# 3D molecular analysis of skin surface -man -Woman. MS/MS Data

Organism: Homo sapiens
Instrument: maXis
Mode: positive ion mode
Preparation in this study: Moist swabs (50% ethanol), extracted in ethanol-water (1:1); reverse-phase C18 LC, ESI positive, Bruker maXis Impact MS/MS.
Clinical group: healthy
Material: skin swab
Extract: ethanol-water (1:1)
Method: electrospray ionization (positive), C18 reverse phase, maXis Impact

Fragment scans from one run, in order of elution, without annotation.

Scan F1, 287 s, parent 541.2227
  84.981 173
  125.095 181
  153.065 244
  177.095 148
  211.128 192
  226.126 155
  230.143 184
  233.063 181
  237.066 166
  255.097 177
  263.136 166
  295.149 159
  331.112 151
  336.724 177
  337.104 133
  393.160 170
  418.066 170
  457.442 140
  485.319 199
  494.939 159
  495.139 144
  508.510 155
  523.220 210
  527.302 136
  530.007 192
  533.256 188
  537.664 133
  541.220 1000

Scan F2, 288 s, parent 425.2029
  153.087 445
  163.111 411
  173.099 544
  179.999 544
  187.156 456
  230.058 489
  233.081 634
  235.130 467
  251.000 600
  266.930 278
  273.111 356
  275.135 478
  309.202 356
  313.212 344
  353.176 445
  357.186 567
  365.129 467
  366.881 422
  395.231 433
  399.170 344
  405.181 422
  408.223 600
  409.117 611
  409.247 500
  409.282 378
  410.184 556
  423.231 722
  423.263 1000

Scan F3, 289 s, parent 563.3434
  99.043 948
  111.077 719
  127.086 755
  155.071 719
  162.063 1000
  174.080 877
  183.120 930
  206.098 948
  207.065 877
  252.074 719
  259.157 825
  281.159 755
  293.173 1000
  314.298 719
  331.217 825
  337.105 772
  361.200 790
  376.265 772
  388.242 737
  393.243 755
  417.257 737
  419.214 948
  443.277 860
  450.479 772
  460.201 790
  470.108 930
  529.045 860
  561.232 877

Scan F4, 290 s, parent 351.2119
  123.121 108
  141.019 105
  147.045 83
  147.142 98
  176.962 81
  179.076 108
  187.115 112
  195.035 130
  195.103 103
  197.125 95
  210.045 93
  241.073 64
  245.160 88
  250.121 56
  259.096 68
  286.740 56
  294.135 130
  297.112 90
  299.157 66
  304.100 51
  306.928 46
  311.070 108
  333.194 76
  333.299 66
  334.190 78
  335.097 73
  349.187 176
  351.216 1000

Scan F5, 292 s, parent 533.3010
  78.108 615
  155.105 603
  197.139 577
  231.131 628
  235.127 654
  239.145 577
  247.108 654
  249.137 615
  250.187 500
  251.123 615
  282.870 590
  287.080 654
  287.229 551
  307.137 526
  311.211 551
  322.659 538
  326.942 833
  333.192 564
  368.254 526
  384.182 782
  433.739 564
  473.289 538
  473.324 577
  488.750 654
  503.146 551
  519.211 513
  531.271 1000
  531.328 654

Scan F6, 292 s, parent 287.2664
  97.106 107
  104.098 131
  121.100 123
  126.098 136
  135.051 131
  155.108 115
  157.042 104
  161.202 120
  172.035 155
  203.148 115
  205.215 115
  214.181 128
  225.982 107
  226.072 107
  226.216 1000
  227.214 189
  228.215 117
  235.197 125
  237.219 115
  241.036 136
  257.097 152
  257.305 141
  269.175 107
  269.214 115
  270.242 248
  271.247 115
  281.139 107
  287.269 448

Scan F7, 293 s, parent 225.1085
  109.101 674
  135.042 465
  136.994 593
  160.987 419
  164.959 430
  175.142 384
  179.990 477
  190.127 442
  190.996 628
  191.094 477
  192.845 512
  193.099 546
  193.159 337
  199.097 523
  202.108 442
  205.113 1000
  207.033 430
  209.034 349
  209.153 372
  209.192 500
  223.052 488
  223.164 535
  225.107 500

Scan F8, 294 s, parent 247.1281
  77.950 155
  107.082 172
  135.055 246
  135.075 134
  147.113 147
  151.057 172
  151.116 237
  154.064 125
  166.946 125
  171.071 155
  176.878 220
  193.967 99
  197.050 181
  229.112 95
  247.127 1000

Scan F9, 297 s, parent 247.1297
  127.109 236
  131.084 304
  135.058 224
  139.071 335
  151.111 236
  163.113 304
  207.105 298
  214.132 248
  231.131 224
  245.160 404
  247.132 1000

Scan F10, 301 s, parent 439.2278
  79.025 439
  125.095 560
  156.975 626
  159.112 560
  201.159 549
  211.114 593
  213.114 472
  215.051 472
  225.107 539
  250.150 439
  262.113 461
  281.179 516
  283.152 428
  291.118 516
  293.111 681
  306.120 539
  308.111 505
  315.128 648
  316.663 549
  329.047 495
  375.158 560
  415.068 439
  423.250 428
  425.256 483
  430.232 505
  436.278 945
  437.219 1000
  437.269 769

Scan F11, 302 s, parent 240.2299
  111.113 397
  147.118 355
  163.079 273
  164.086 298
  165.123 405
  187.153 190
  189.086 471
  191.147 339
  219.127 545
  227.938 322
  240.230 1000

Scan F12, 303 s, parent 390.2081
  111.043 271
  129.052 323
  155.063 310
  173.081 239
  173.115 277
  179.062 264
  187.131 187
  201.088 226
  211.070 116
  237.158 161
  275.164 161
  279.160 232
  293.121 168
  297.232 226
  324.166 110
  334.168 194
  345.158 245
  346.864 194
  355.202 310
  357.212 219
  371.239 187
  371.692 284
  373.189 1000
  373.452 174
  374.187 348
  387.211 168
  388.328 271

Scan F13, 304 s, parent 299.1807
  103.123 115
  104.061 109
  107.020 106
  110.028 151
  130.984 112
  154.164 103
  159.111 101
  170.108 109
  198.188 109
  198.993 112
  200.042 134
  203.105 103
  220.862 92
  224.092 137
  239.234 87
  239.256 159
  240.230 494
  240.255 112
  241.237 212
  257.234 131
  258.247 109
  263.316 120
  265.838 112
  277.811 78
  291.172 112
  294.687 109
  297.156 126
  299.184 1000

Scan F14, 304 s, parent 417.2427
  144.103 364
  147.129 287
  151.145 357
  191.097 395
  203.051 225
  221.114 333
  225.065 302
  227.127 1000
  229.135 341
  242.137 209
  243.113 287
  245.066 240
  245.132 256
  270.221 271
  303.145 279
  321.080 326
  337.088 264
  342.169 295
  345.198 225
  355.221 411
  357.167 310
  359.152 326
  360.651 302
  361.232 295
  395.380 326
  399.235 542
  401.148 302
  415.226 240

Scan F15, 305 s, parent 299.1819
  121.102 147
  136.043 98
  137.134 87
  153.027 164
  184.029 175
  187.054 108
  188.156 87
  198.191 154
  200.174 98
  239.237 105
  240.236 157
  245.122 178
  253.095 140
  257.248 189
  258.891 129
  259.256 136
  263.177 77
  279.123 119
  284.271 101
  297.142 119
  299.180 1000

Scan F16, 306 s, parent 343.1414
  105.034 251
  109.097 208
  137.092 197
  147.110 191
  151.083 175
  163.074 1000
  164.075 175
  180.095 312
  191.102 158
  216.096 191
  226.225 295
  230.251 186
  231.122 284
  240.233 235
  258.161 219
  276.125 257
  278.223 262
  305.246 219
  310.158 191
  313.106 180
  323.177 180
  325.172 284
  325.234 197
  331.050 257
  334.215 219
  341.138 273
  341.209 197
  341.263 148

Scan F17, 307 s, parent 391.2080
  105.065 229
  121.045 265
  149.019 271
  150.949 200
  177.031 200
  190.783 265
  205.763 212
  218.982 59
  221.117 241
  222.193 47
  222.774 65
  243.141 177
  245.132 253
  257.193 229
  269.129 165
  277.146 306
  279.170 224
  329.982 165
  333.197 165
  345.172 177
  353.183 259
  356.231 241
  357.242 253
  358.240 171
  365.182 323
  388.231 224
  389.232 288
  391.209 1000

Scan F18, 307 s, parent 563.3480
  196.067 194
  207.136 181
  227.133 216
  257.152 177
  304.902 203
  321.665 177
  337.112 203
  337.195 207
  339.123 220
  350.071 203
  361.154 190
  365.121 211
  371.247 194
  387.201 203
  415.238 185
  416.216 194
  421.278 190
  470.232 233
  480.726 185
  481.172 198
  486.285 185
  512.259 233
  525.169 211
  544.287 336
  560.318 246
  561.343 625
  561.394 328
  563.355 1000

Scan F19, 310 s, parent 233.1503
  121.030 168
  122.103 111
  126.143 145
  132.082 156
  161.106 164
  172.035 156
  175.145 99
  226.824 76
  233.148 1000

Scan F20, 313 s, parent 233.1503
  116.059 303
  135.063 443
  161.096 344
  177.121 328
  186.992 229
  192.108 320
  211.976 295
  229.995 246
  231.125 148
  233.151 1000

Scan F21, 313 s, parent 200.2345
  100.930 138
  110.104 333
  128.075 123
  138.982 333
  140.957 261
  155.110 152
  157.112 319
  181.050 283
  182.986 275
  183.142 297
  200.237 1000

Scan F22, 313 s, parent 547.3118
  111.077 364
  223.146 336
  228.127 345
  233.081 336
  236.861 445
  245.129 473
  289.141 454
  337.096 436
  349.178 327
  356.701 354
  359.231 364
  361.188 327
  377.223 364
  385.189 345
  388.199 354
  416.232 364
  422.076 400
  446.247 418
  447.270 345
  489.212 345
  493.280 391
  512.286 336
  527.356 327
  529.308 427
  531.767 400
  545.298 564
  545.346 1000
  547.307 700

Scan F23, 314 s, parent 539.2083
  197.117 152
  216.193 186
  223.075 149
  245.138 186
  256.112 186
  261.231 183
  277.181 134
  277.200 213
  294.220 125
  321.120 137
  321.948 192
  342.084 131
  377.757 146
  415.762 143
  417.313 140
  420.136 146
  450.382 171
  477.259 140
  477.773 131
  507.491 128
  520.432 159
  522.427 131
  527.763 143
  536.336 128
  537.258 183
  537.316 277
  537.344 290
  539.211 1000

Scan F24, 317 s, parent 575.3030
  126.097 298
  135.079 292
  139.071 331
  157.080 278
  171.110 292
  177.050 298
  199.089 358
  205.153 285
  214.118 298
  227.128 377
  259.141 298
  307.181 358
  337.100 569
  351.182 285
  369.185 358
  383.206 311
  387.190 609
  387.218 464
  388.200 550
  397.220 331
  401.221 715
  404.224 305
  417.188 324
  539.286 1000
  540.279 384
  540.312 384
  557.294 735
  558.282 292

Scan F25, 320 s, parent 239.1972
  79.879 218
  109.098 242
  115.077 411
  120.914 48
  133.088 274
  150.080 395
  163.076 1000
  166.918 468
  171.076 387
  177.174 298
  181.082 306
  197.025 403
  200.105 218
  205.133 411
  207.825 137
  212.119 306
  221.206 419
  223.042 347
  223.132 387
  237.100 403
  237.140 250
  237.183 234

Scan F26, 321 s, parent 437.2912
  92.056 514
  109.064 495
  116.042 336
  141.095 467
  150.175 355
  159.116 467
  219.144 430
  225.128 439
  227.188 495
  235.137 421
  291.149 393
  309.143 374
  326.177 374
  326.270 411
  329.160 364
  331.170 393
  340.350 421
  351.190 430
  378.737 514
  385.272 318
  398.129 552
  402.254 374
  427.714 355
  435.048 495
  435.176 346
  435.214 336
  435.267 580
  435.273 1000

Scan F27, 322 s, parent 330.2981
  98.985 220
  102.055 267
  123.117 287
  135.077 207
  140.958 220
  151.113 233
  167.103 300
  193.072 327
  196.933 273
  197.108 293
  213.219 307
  223.090 273
  230.237 313
  235.094 307
  253.169 300
  262.123 160
  262.259 233
  264.267 253
  285.932 253
  289.132 247
  293.177 260
  294.279 1000
  294.692 140
  295.275 360
  311.229 293
  312.287 200
  314.252 240
  328.145 180

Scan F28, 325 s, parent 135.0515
  98.099 662
  120.069 1000
  127.976 477
  132.055 200
  132.073 600
  132.162 123
  135.054 785

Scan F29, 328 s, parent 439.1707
  113.978 91
  157.100 146
  159.107 85
  165.048 99
  179.153 135
  221.159 83
  272.158 107
  279.127 85
  307.127 99
  309.171 88
  320.072 138
  345.180 99
  353.150 116
  380.722 141
  388.740 141
  389.443 116
  394.092 116
  394.238 83
  417.134 124
  419.279 102
  420.295 91
  425.280 96
  436.151 121
  436.975 124
  437.170 85
  437.224 88
  437.251 116
  439.170 1000

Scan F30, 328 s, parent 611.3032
  107.047 192
  159.129 192
  193.083 197
  195.082 175
  203.134 240
  227.130 157
  228.163 175
  232.079 218
  274.729 183
  306.182 183
  317.162 179
  343.046 192
  365.134 175
  377.265 166
  407.194 183
  432.253 166
  443.678 166
  495.098 183
  546.337 157
  576.312 153
  585.233 166
  608.274 245
  608.367 192
  608.421 162
  608.563 183
  609.280 210
  609.324 183
  611.305 1000

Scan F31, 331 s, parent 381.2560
  149.128 175
  156.071 337
  173.076 183
  177.126 150
  179.028 134
  181.026 150
  209.110 142
  211.126 179
  219.009 167
  244.183 146
  263.061 179
  271.036 179
  295.149 138
  311.190 150
  313.226 134
  317.163 167
  351.674 195
  358.188 211
  363.167 219
  363.321 191
  368.790 142
  372.119 228
  376.161 187
  378.318 207
  379.182 171
  379.245 268
  379.314 154
  381.262 1000

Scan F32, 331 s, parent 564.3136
  105.069 770
  123.035 836
  130.070 574
  192.108 590
  234.097 655
  246.093 1000
  251.098 754
  267.151 623
  291.152 967
  300.173 770
  301.202 607
  321.195 787
  337.243 639
  368.186 820
  382.254 738
  398.307 607
  403.220 655
  406.227 820
  407.245 689
  408.155 672
  408.244 655
  437.874 836
  489.283 672
  546.319 705
  561.347 607
  562.322 623
  562.361 901
  564.309 705

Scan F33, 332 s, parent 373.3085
  117.074 157
  162.091 137
  162.852 141
  177.167 141
  181.112 154
  186.897 171
  187.080 147
  192.117 114
  201.021 154
  221.156 120
  253.212 539
  254.247 689
  255.252 258
  260.110 154
  261.116 241
  262.182 117
  263.237 137
  311.261 130
  313.199 144
  325.167 171
  341.982 127
  354.315 144
  358.200 151
  365.180 194
  371.149 114
  371.195 167
  371.248 114
  373.313 1000

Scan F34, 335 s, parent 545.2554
  104.143 123
  121.102 120
  126.014 120
  137.055 117
  156.073 133
  173.085 231
  199.145 108
  201.114 117
  208.100 139
  211.097 142
  213.100 111
  217.107 117
  227.112 123
  249.112 105
  249.139 123
  251.171 114
  275.036 145
  295.142 139
  309.160 123
  345.160 247
  361.192 157
  373.183 123
  398.935 136
  480.500 161
  488.236 136
  514.311 204
  529.269 133
  545.256 1000

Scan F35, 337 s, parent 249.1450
  105.069 150
  117.058 212
  135.056 130
  137.055 169
  156.046 173
  161.804 121
  189.159 166
  190.127 46
  205.039 111
  209.189 117
  215.109 36
  227.087 179
  231.173 111
  233.148 81
  245.862 111
  247.055 101
  249.147 1000

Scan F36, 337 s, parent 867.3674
  80.940 71
  177.060 65
  229.992 70
  249.134 62
  301.150 62
  325.138 117
  330.286 60
  345.169 65
  365.228 73
  402.856 95
  438.207 76
  449.229 63
  452.653 76
  453.047 81
  453.167 1000
  453.277 66
  454.170 385
  454.251 77
  454.339 87
  455.173 118
  456.162 125
  469.219 65
  491.240 63
  521.273 76
  523.269 74
  657.342 87
  669.157 76
  863.449 60

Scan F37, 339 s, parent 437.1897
  97.069 42
  143.094 49
  151.013 62
  167.840 33
  199.165 35
  201.133 33
  211.921 33
  214.934 37
  239.179 36
  241.196 35
  247.102 37
  278.157 40
  298.131 41
  301.170 38
  331.872 42
  335.220 38
  338.014 39
  349.211 37
  351.200 38
  351.767 54
  365.167 34
  369.156 34
  393.258 45
  394.265 34
  433.470 34
  435.274 107
  435.318 49
  437.193 1000

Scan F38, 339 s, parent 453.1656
  108.089 181
  109.097 204
  206.129 177
  237.149 208
  239.124 167
  251.120 181
  255.072 181
  329.318 222
  334.226 208
  335.096 131
  358.221 136
  366.145 145
  373.240 154
  395.191 231
  399.273 163
  399.316 149
  408.147 149
  415.157 186
  415.230 163
  417.325 163
  429.188 235
  432.290 163
  433.686 285
  447.240 136
  450.246 213
  450.339 158
  451.251 149
  453.167 1000

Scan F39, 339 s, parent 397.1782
  128.865 269
  171.107 362
  195.138 255
  233.141 302
  245.113 208
  268.796 40
  283.168 255
  288.144 154
  295.132 228
  312.152 436
  330.934 181
  338.296 275
  351.159 309
  361.271 248
  374.753 181
  377.107 423
  377.134 282
  377.273 242
  379.255 201
  381.961 208
  383.118 275
  392.280 94
  395.175 295
  395.244 329
  395.278 269
  397.182 1000

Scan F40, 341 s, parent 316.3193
  106.049 113
  109.097 122
  123.117 135
  128.960 176
  149.059 307
  155.100 113
  207.096 110
  215.916 19
  219.077 110
  219.207 85
  220.851 113
  230.203 50
  263.236 97
  265.252 129
  269.273 110
  275.191 144
  279.228 88
  280.266 135
  281.056 85
  282.289 75
  286.299 132
  300.299 141
  301.278 110
  305.222 72
  314.333 110
  314.365 172
  314.785 97
  316.320 1000

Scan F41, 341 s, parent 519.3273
  137.060 320
  198.015 381
  208.103 381
  210.120 258
  213.167 289
  219.101 299
  225.110 350
  230.814 381
  249.175 392
  259.125 381
  291.176 320
  292.213 464
  303.098 495
  361.181 299
  369.226 361
  439.250 278
  457.255 299
  489.491 371
  499.337 340
  501.306 361
  509.759 464
  516.377 381
  517.037 289
  517.205 361
  517.259 536
  517.321 443
  517.399 330
  519.332 1000

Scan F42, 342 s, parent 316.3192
  79.879 110
  103.077 100
  106.046 129
  117.069 108
  149.060 147
  187.145 121
  205.079 97
  217.222 89
  263.239 126
  272.194 81
  277.132 113
  279.147 94
  279.223 129
  282.285 126
  283.283 31
  295.214 87
  299.312 134
  300.173 100
  300.297 181
  300.325 94
  302.166 123
  316.318 1000

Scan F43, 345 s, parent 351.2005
  150.102 333
  153.124 318
  170.943 311
  191.042 288
  215.171 288
  218.009 364
  218.144 144
  243.092 326
  267.285 205
  292.179 227
  293.197 235
  293.227 121
  301.108 205
  303.188 151
  313.142 318
  317.219 242
  331.308 265
  345.369 280
  349.148 508
  349.179 197
  349.190 341
  349.231 1000

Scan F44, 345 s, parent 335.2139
  105.883 272
  126.050 203
  193.122 304
  224.132 316
  258.318 146
  267.802 165
  267.985 196
  271.197 240
  275.122 342
  276.199 291
  281.256 329
  282.085 222
  293.173 146
  310.194 291
  315.206 297
  316.203 228
  318.177 399
  320.265 240
  326.172 266
  332.301 209
  332.998 310
  333.161 380
  333.201 424
  335.218 1000

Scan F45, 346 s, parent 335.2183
  106.946 134
  150.063 115
  151.074 137
  164.040 168
  172.882 149
  175.106 92
  175.211 130
  195.102 134
  200.859 172
  215.895 149
  219.130 122
  220.934 198
  223.090 214
  225.110 156
  228.984 153
  254.090 115
  264.153 160
  265.144 134
  302.193 218
  311.105 134
  312.159 23
  318.173 57
  333.157 145
  333.199 130
  333.236 153
  335.219 1000

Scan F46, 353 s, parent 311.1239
  105.030 93
  119.083 81
  142.938 368
  143.102 142
  144.939 116
  159.137 174
  166.196 70
  168.026 136
  181.128 119
  195.144 101
  210.161 116
  217.196 151
  218.883 99
  252.115 130
  274.198 122
  292.196 104
  292.237 90
  293.214 93
  294.216 142
  296.293 104
  309.187 128
  311.124 1000

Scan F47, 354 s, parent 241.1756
  91.049 414
  93.926 490
  163.080 490
  194.127 414
  199.081 433
  206.161 519
  207.142 125
  212.214 596
  213.757 452
  225.186 500
  241.173 1000

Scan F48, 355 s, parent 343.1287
  105.034 151
  147.826 131
  155.108 105
  159.109 98
  163.074 85
  164.073 151
  171.138 141
  214.199 92
  242.246 115
  255.253 105
  275.012 177
  275.290 89
  282.151 85
  292.195 105
  299.167 62
  300.176 161
  301.170 236
  306.262 128
  308.286 157
  318.188 111
  319.197 128
  324.241 157
  326.233 125
  341.256 66
  341.301 144
  343.132 1000

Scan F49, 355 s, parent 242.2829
  113.102 88
  154.125 102
  164.073 91
  186.979 113
  197.181 108
  201.114 124
  223.140 113
  242.285 1000

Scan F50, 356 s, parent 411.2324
  121.100 88
  126.161 102
  133.992 124
  163.080 53
  169.087 55
  179.068 83
  214.237 69
  215.071 114
  278.224 83
  294.999 90
  298.252 55
  303.056 77
  316.058 98
  343.123 153
  344.136 57
  355.180 90
  357.239 65
  362.282 67
  367.266 126
  391.138 67
  395.290 75
  400.180 67
  402.873 94
  408.022 55
  408.972 61
  409.188 128
  409.237 86
  411.234 1000

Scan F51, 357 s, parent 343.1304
  97.078 42
  105.008 161
  105.032 168
  105.047 35
  123.909 94
  151.072 129
  163.070 387
  164.078 110
  169.950 113
  178.010 113
  235.949 19
  249.109 139
  255.231 110
  268.200 148
  273.977 119
  282.272 81
  283.276 106
  293.054 135
  300.171 184
  317.170 116
  325.138 152
  327.252 126
  341.135 103
  341.223 103
  341.257 129
  343.132 1000
